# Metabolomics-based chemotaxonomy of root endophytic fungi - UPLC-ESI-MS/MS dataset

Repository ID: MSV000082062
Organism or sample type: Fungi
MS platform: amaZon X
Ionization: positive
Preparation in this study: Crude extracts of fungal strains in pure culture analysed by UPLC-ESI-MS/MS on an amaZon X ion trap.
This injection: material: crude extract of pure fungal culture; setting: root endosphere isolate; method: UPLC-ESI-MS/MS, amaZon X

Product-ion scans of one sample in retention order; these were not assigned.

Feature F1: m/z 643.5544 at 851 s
dominant [above 70% of base peak]: m/z 283.2765
major [30-70%]: m/z 284.2587; 599.1896
minor [10-30%]: m/z 363.2614; 625.3493; 255.2330; 311.2859; 624.3582; 556.2405; 555.1566; 256.1459; 641.3100
trace [below 10%]: m/z 557.2454; 600.3193; 601.2589; 626.2156; 312.2950; 475.1543; 517.3502; 624.1092; 627.4462; 549.2930; 467.2088; 559.1921; 523.3345; 511.1737; 313.2803; 639.4522; 629.7720; 437.3022; 317.1922; 601.4460; 515.4073; 493.2719; 607.5601; 581.2256

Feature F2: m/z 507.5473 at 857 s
dominant [above 70% of base peak]: m/z 195.0406
major [30-70%]: m/z 251.0526
minor [10-30%]: m/z 313.2847; 489.2572; 196.1055
trace [below 10%]: m/z 252.0435; 490.2573; 299.1943; 463.3974; 302.1157; 223.0218; 335.2861; 284.3111; 447.1784; 311.2017; 488.7408; 380.9592; 354.1156; 491.3431; 293.1472; 421.2157; 154.9287; 357.1476; 404.4044; 405.2092; 379.2584

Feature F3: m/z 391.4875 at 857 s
dominant [above 70% of base peak]: m/z 149.0246
major [30-70%]: m/z 279.0283
minor [10-30%]: m/z 166.9676
trace [below 10%]: m/z 149.9974; 113.1430; 261.0472; 260.0448

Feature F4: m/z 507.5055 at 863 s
dominant [above 70% of base peak]: m/z 489.2575; 251.1064; 195.0701
major [30-70%]: m/z 381.1739; 490.2219
minor [10-30%]: m/z 349.1138; 313.2394; 421.1371; 299.2055; 252.0944; 350.1494; 226.0491; 207.0468; 243.0282; 461.0997; 462.3130
trace [below 10%]: m/z 487.3044; 337.0859; 193.0855; 488.3268; 422.1907; 463.2410; 487.4467; 491.2488; 225.0631; 171.0606; 465.3188; 450.2173; 263.1493; 460.3028; 395.2796; 403.2996; 189.0013; 297.3147; 449.1926; 335.1807

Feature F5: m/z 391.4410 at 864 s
dominant [above 70% of base peak]: m/z 148.9913
major [30-70%]: m/z 289.1071; 279.0862; 321.1690; 177.0684; 307.1629; 376.2227
minor [10-30%]: m/z 166.9599; 267.1335; 263.1862; 249.1247; 293.0789; 237.0947; 290.1394
trace [below 10%]: m/z 320.2413; 303.1008; 293.2618; 173.1741; 113.0540; 265.1497; 348.2001; 211.1281; 213.0752; 333.1725; 223.1483; 197.1616; 347.1454; 280.1141; 277.2567; 185.0898; 373.1544; 227.1270; 221.2076; 238.1589; 219.0334; 225.1363

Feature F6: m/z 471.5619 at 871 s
dominant [above 70% of base peak]: m/z 172.0986
minor [10-30%]: m/z 285.9902; 287.9221
trace [below 10%]: m/z 173.1163; 286.7354; 337.2268; 319.2126; 288.7516; 208.0674; 286.9588; 278.0847; 329.1676; 287.1335; 317.2302; 427.3519; 339.1398; 395.2054; 321.1986; 385.7302; 405.2719; 174.0611; 283.9364; 294.1136; 340.0528; 395.0159; 453.2794; 209.0615; 328.1631; 209.9528; 341.0805

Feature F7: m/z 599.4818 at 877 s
dominant [above 70% of base peak]: m/z 582.4669; 432.2690
major [30-70%]: m/z 555.2812; 506.5288; 385.1662
minor [10-30%]: m/z 581.2976; 425.2646; 506.7183; 512.1700; 507.5393; 583.2465; 488.3530; 453.4462; 423.1860; 597.4823; 511.1856; 296.2769; 525.2639; 386.0846; 268.2202; 465.2973
trace [below 10%]: m/z 455.4001; 499.1544; 580.4972; 566.4047; 232.9904; 433.3908; 404.3631; 539.2722; 391.1133; 273.1162; 299.3358; 286.9854; 468.1400; 367.1471; 259.2057

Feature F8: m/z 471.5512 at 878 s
dominant [above 70% of base peak]: m/z 172.0946
minor [10-30%]: m/z 285.9320; 173.1050; 395.0579; 469.3173
trace [below 10%]: m/z 287.0171; 319.1623; 288.0323; 467.2059; 435.2865; 286.3523; 321.0876; 317.1674; 329.1699; 300.1603; 309.1310; 287.7067; 428.1965; 400.2230; 283.9867; 208.0235; 174.0316; 339.1351; 452.3618; 455.3855; 288.3615; 428.7721; 453.0905; 454.4438; 341.2127; 386.2093; 329.7103; 377.1781; 305.0682

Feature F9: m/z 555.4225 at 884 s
dominant [above 70% of base peak]: m/z 511.1902; 537.3372; 327.1314
major [30-70%]: m/z 299.1913; 512.2009; 493.1393; 468.1803
minor [10-30%]: m/z 539.3301; 467.1733; 510.3165; 536.4044; 509.7144; 538.3499; 361.1709; 408.0320; 276.9922; 509.1559; 372.0400; 301.0034; 511.3235; 311.1468; 488.1250; 290.2091; 317.9600; 298.2167; 459.2771; 520.4600; 509.4662; 423.2889; 211.1156; 221.0842; 537.6339; 475.9642; 536.9598; 281.2031; 495.2258

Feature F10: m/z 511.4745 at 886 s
dominant [above 70% of base peak]: m/z 467.2599; 493.3349; 465.2884; 283.1426
major [30-70%]: m/z 495.2219; 491.2761; 449.2351; 327.2121; 468.2193; 326.9232; 256.3148; 405.1618; 494.4133; 317.1431; 407.3268; 377.0629; 379.1829; 423.1833; 277.1781; 507.2773
minor [10-30%]: m/z 485.0256; 343.2047; 492.2995; 441.3178; 493.5528; 449.6528; 466.0962; 455.2435; 494.2033; 361.3535; 243.0692; 228.1588; 365.2721; 384.2703; 311.0222; 349.0376

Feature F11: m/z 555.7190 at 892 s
dominant [above 70% of base peak]: m/z 536.4071; 537.2317
major [30-70%]: m/z 407.9893; 511.2539; 539.3432; 551.3360; 538.4045; 551.7776; 550.5214; 551.5540; 509.3723; 512.2026; 467.2290
minor [10-30%]: m/z 493.4620; 550.7820; 299.0768; 423.1085; 283.2161; 552.4969; 361.0803; 327.1346; 508.2719; 371.1949; 519.3268; 426.1167; 243.1168; 281.1887; 297.2719; 412.3030; 537.4156; 222.0581; 553.4391; 342.2115; 505.3344; 303.0027; 433.4594

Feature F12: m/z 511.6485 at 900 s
dominant [above 70% of base peak]: m/z 283.1818
major [30-70%]: m/z 495.3337; 327.1687; 467.1571; 465.3506; 493.1175; 492.3929; 493.4428
minor [10-30%]: m/z 270.7300; 449.3093; 328.2407; 378.1251; 284.0453; 494.3181; 225.2460; 466.3427; 469.3103; 365.1474; 303.1227; 343.1307; 256.2199; 341.2404; 282.2112; 467.9331; 421.2716; 335.1339; 413.4282; 453.3467; 423.2001; 161.1157; 274.1469; 507.2405; 467.5075; 406.2310; 457.3030; 488.9633

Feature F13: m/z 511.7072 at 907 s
dominant [above 70% of base peak]: m/z 467.0906; 283.1185; 493.3251
major [30-70%]: m/z 327.2382; 495.3463; 490.0857; 494.3970; 469.1820; 384.2905; 468.0375; 470.3464
minor [10-30%]: m/z 438.1158; 293.8688; 371.2857; 449.1530; 467.2510; 257.1293; 485.1157; 379.0466; 465.2659; 283.2547; 492.1284; 400.3032; 397.3194; 490.5279; 177.0436; 288.9999; 471.2135; 488.8016; 256.2420; 449.3066; 491.1296; 469.3833; 464.5531; 491.3725; 271.1157

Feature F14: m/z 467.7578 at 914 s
dominant [above 70% of base peak]: m/z 239.0952
major [30-70%]: m/z 423.2171; 283.0410; 421.3808; 451.2997
minor [10-30%]: m/z 335.2003; 421.1780; 259.1207; 379.1418; 377.1978; 177.1363; 409.3175; 198.9111; 449.1027; 385.2478; 419.2044; 337.1857; 392.2081; 422.3171; 341.1776; 355.0117; 450.3069; 399.1819; 273.1296; 279.0345; 404.3326; 422.1176; 299.1188; 432.2397; 135.1201; 428.8351; 338.2701; 361.1779; 424.3198; 436.4179; 311.1726

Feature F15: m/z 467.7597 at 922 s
dominant [above 70% of base peak]: m/z 239.1129; 421.2122
major [30-70%]: m/z 449.3063; 422.3593; 448.3726; 354.9809; 315.0880; 451.1021; 451.3737; 258.9833; 423.0854; 283.1178; 329.1915; 337.1646; 423.2802; 284.1315; 149.0852; 229.1376; 318.2280
minor [10-30%]: m/z 413.2722; 339.1226; 298.1774; 358.0288; 177.1732; 359.3032; 312.0717; 217.0695; 398.1710; 215.0824; 328.2571; 452.2625; 350.1160; 412.2191; 189.1848; 427.2942; 243.2664

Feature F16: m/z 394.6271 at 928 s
dominant [above 70% of base peak]: m/z 134.1180
major [30-70%]: m/z 323.2164; 322.2254
trace [below 10%]: m/z 135.1142; 324.2277; 252.1296; 282.1487; 308.3122; 376.9993; 251.1253; 283.2872; 119.0546

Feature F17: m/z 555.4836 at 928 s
dominant [above 70% of base peak]: m/z 408.0682; 511.2393
major [30-70%]: m/z 449.1406; 327.1090; 495.3664; 538.4146; 535.8301; 456.8348
minor [10-30%]: m/z 423.1334; 405.0843; 539.2951; 453.2418; 339.3033; 408.9905; 421.4597; 321.3030; 514.4028; 259.0223; 365.3035; 427.0848; 428.0845; 301.1649; 351.9064; 456.2407; 371.1164; 379.2308; 275.0530; 360.1884; 317.0215; 515.1158; 335.1469; 513.3657; 465.3032; 541.1471; 509.5241; 218.1779

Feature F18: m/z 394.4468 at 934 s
dominant [above 70% of base peak]: m/z 268.1479
major [30-70%]: m/z 269.1323
minor [10-30%]: m/z 134.0754; 267.1655; 335.2368; 323.2091; 211.1538
trace [below 10%]: m/z 199.0499; 322.2574; 309.1337; 270.1388; 251.2129; 375.2780; 213.1430; 227.1011; 265.2065; 336.2153; 252.2642; 215.0804; 291.1731; 253.1387; 249.0853; 239.1700; 209.0993; 283.0815; 241.1657; 212.1713; 376.2754; 185.0809; 225.0713; 282.2527; 201.0606; 173.0609; 200.0796

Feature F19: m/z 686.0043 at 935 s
dominant [above 70% of base peak]: m/z 599.2994
major [30-70%]: m/z 643.3481; 515.3372; 640.3032; 667.3379; 668.3344
minor [10-30%]: m/z 601.1978; 423.2718; 625.3578; 405.1599; 515.4899; 684.4129; 555.2094; 388.9596; 488.4287; 600.1499; 581.3032; 598.4940; 542.1152
trace [below 10%]: m/z 598.2117; 449.3038; 498.2403; 450.2399; 516.4302; 412.1154; 466.0845; 669.1186; 433.0538; 565.2405; 287.1777; 538.1467; 529.1156; 516.0531; 375.1763; 644.2728; 657.3331

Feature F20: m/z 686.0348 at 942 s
dominant [above 70% of base peak]: m/z 599.2344
major [30-70%]: m/z 515.3412; 684.4514; 600.2300; 683.4392; 669.3126
minor [10-30%]: m/z 601.2748; 555.2019; 598.9644; 405.0796; 489.3122; 625.2728; 512.3781; 668.2195; 667.4189; 640.2440; 644.2078; 638.1367; 678.9283; 537.2325; 582.2021; 513.3752; 681.4383; 210.1437; 643.1320; 331.2497; 666.1782; 575.4594; 616.4277
trace [below 10%]: m/z 461.1263; 681.8982; 615.4932; 345.0541; 288.0844; 398.7717; 423.3997

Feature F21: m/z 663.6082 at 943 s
dominant [above 70% of base peak]: m/z 607.3250; 551.2632
major [30-70%]: m/z 552.2515; 495.2523
minor [10-30%]: m/z 608.3235; 496.2640
trace [below 10%]: m/z 489.3728; 553.1923; 336.1530; 551.8087; 490.3902; 406.2263; 549.3073

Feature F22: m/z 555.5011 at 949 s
dominant [above 70% of base peak]: m/z 511.2115; 407.9950
major [30-70%]: m/z 537.2081
minor [10-30%]: m/z 371.1751; 327.1071; 467.2238; 517.7407; 539.2794; 305.0239; 405.1567; 512.3280; 449.1904; 423.1533; 538.2716; 361.1690; 526.3583; 259.1549; 509.3661; 409.0506; 427.0218; 231.1780; 385.1326; 536.4899
trace [below 10%]: m/z 281.1780; 535.4830; 251.0378; 352.1605; 444.1164; 379.0220; 235.1244; 372.0880; 536.2719; 215.0118; 537.5126; 387.0844; 512.4967

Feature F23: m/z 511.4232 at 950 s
dominant [above 70% of base peak]: m/z 283.1244; 467.2191; 327.1018; 495.3266
major [30-70%]: m/z 507.2960; 465.2589; 493.3297
minor [10-30%]: m/z 495.0182; 254.1876; 423.1268; 329.3614; 345.1802; 494.2907; 508.2947; 509.2859; 449.0920; 303.0646; 284.0627; 177.1045; 455.4008; 282.8693; 449.9598; 491.4390; 377.0938; 282.3099; 407.3921; 443.2350; 317.1625; 398.2584; 300.9604; 437.3969; 305.1102
trace [below 10%]: m/z 243.1120; 476.5220; 442.1900; 334.1469

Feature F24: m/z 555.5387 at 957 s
dominant [above 70% of base peak]: m/z 511.2259
major [30-70%]: m/z 537.2725; 408.1080; 493.1988; 314.1154; 538.3208
minor [10-30%]: m/z 536.3459; 453.0789; 512.2429; 300.1780; 553.1896; 313.0681; 539.3159; 510.3529; 408.9987; 327.1180; 177.0204; 259.0199; 507.5247; 323.9592; 473.2407; 370.0617; 351.8555; 371.0788; 467.0506; 405.1212; 240.0843; 509.3659; 347.1709; 450.3326; 508.1787; 427.1597; 497.3031; 297.0532; 355.0530; 525.3657

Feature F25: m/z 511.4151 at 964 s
dominant [above 70% of base peak]: m/z 467.2156; 283.0750
major [30-70%]: m/z 405.1819; 303.0388; 327.1259; 493.3630; 468.2667; 495.1690; 284.2597; 321.1943; 301.0017; 395.2407; 423.1260
minor [10-30%]: m/z 300.8421; 280.0843; 260.9907; 239.1011; 300.0843; 273.0682; 317.0312; 495.4998; 464.8663; 424.1454; 393.3036; 452.2308; 158.9903; 509.2219; 325.0904; 398.2718; 450.1691; 415.2409; 492.3244; 254.2691; 457.2881; 298.2627; 367.2412

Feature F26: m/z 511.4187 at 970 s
dominant [above 70% of base peak]: m/z 467.2064
major [30-70%]: m/z 495.3418; 327.1637; 283.0577; 283.2597
minor [10-30%]: m/z 509.3131; 303.0148; 465.1994; 492.2426; 259.0493; 450.3244; 317.0843; 493.3599; 457.2510; 449.1966; 507.3110; 494.1013; 494.9612; 395.3349; 423.2488; 429.2038; 226.0530; 376.8744; 464.2037; 330.0220
trace [below 10%]: m/z 315.1099; 468.0972; 157.0221; 284.1172; 439.0538; 469.4527; 256.1794; 328.2093; 463.3081; 383.1070; 187.9593

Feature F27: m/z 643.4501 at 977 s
dominant [above 70% of base peak]: m/z 475.1786; 599.2922; 473.1329; 474.2457
major [30-70%]: m/z 556.1863; 476.1461
minor [10-30%]: m/z 600.1733; 601.2972; 555.2028; 273.0667; 571.4325; 467.3155; 581.2244; 641.4056; 641.6558; 537.1685; 511.1709; 471.0826; 389.2382; 641.1286; 537.3732; 377.0593; 624.2496; 303.1086; 459.2412; 600.4177; 287.0968; 597.9238; 536.2489; 624.4084; 401.3704; 494.1366; 526.2816; 625.3118; 416.1488; 558.1289

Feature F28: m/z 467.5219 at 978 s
dominant [above 70% of base peak]: m/z 239.1069; 283.1867; 451.2720
major [30-70%]: m/z 423.1912; 259.0710; 449.2195; 421.3392; 355.0098; 337.1837; 311.1486; 328.1582; 448.1953
minor [10-30%]: m/z 421.0676; 279.1356; 339.1254; 444.7590; 240.0695; 447.1820; 133.1628; 198.9402; 275.2407; 463.2383; 319.0922; 450.2798; 167.9593; 413.2163; 149.1380; 426.4610; 336.9991; 409.4603; 453.2720; 233.0456; 203.1349; 134.8996; 446.0752; 314.1704

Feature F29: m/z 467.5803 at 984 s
dominant [above 70% of base peak]: m/z 283.1527
major [30-70%]: m/z 423.2525; 239.0723; 451.3502; 451.1835; 421.2184; 259.0945; 449.3133; 160.0543; 339.1059; 355.0326
minor [10-30%]: m/z 196.0984; 379.2151; 327.0904; 340.2198; 422.3848; 364.1311; 385.0534; 450.8089; 204.1156; 356.1812; 354.1764; 432.1473; 352.2092; 424.2372; 448.3663; 365.2405; 189.0855; 457.0038; 331.0219; 326.1155; 438.7405; 285.1561; 173.0392; 191.1973; 243.0480

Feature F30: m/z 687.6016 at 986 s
dominant [above 70% of base peak]: m/z 517.3424
major [30-70%]: m/z 405.2142
minor [10-30%]: m/z 668.4042; 643.3367; 600.2914; 685.3243; 669.2748; 601.3531; 511.1564
trace [below 10%]: m/z 555.2418; 667.4666; 671.3044; 626.2621; 639.9951; 625.3176; 495.3555; 423.1369; 599.3066; 641.2706; 685.6794; 429.9987; 586.5219; 493.0156; 651.5602; 415.4593; 653.3736; 650.2726; 493.1555; 677.0669; 513.2717; 271.2152; 346.0843; 658.7718; 384.3038; 606.4908; 582.1475
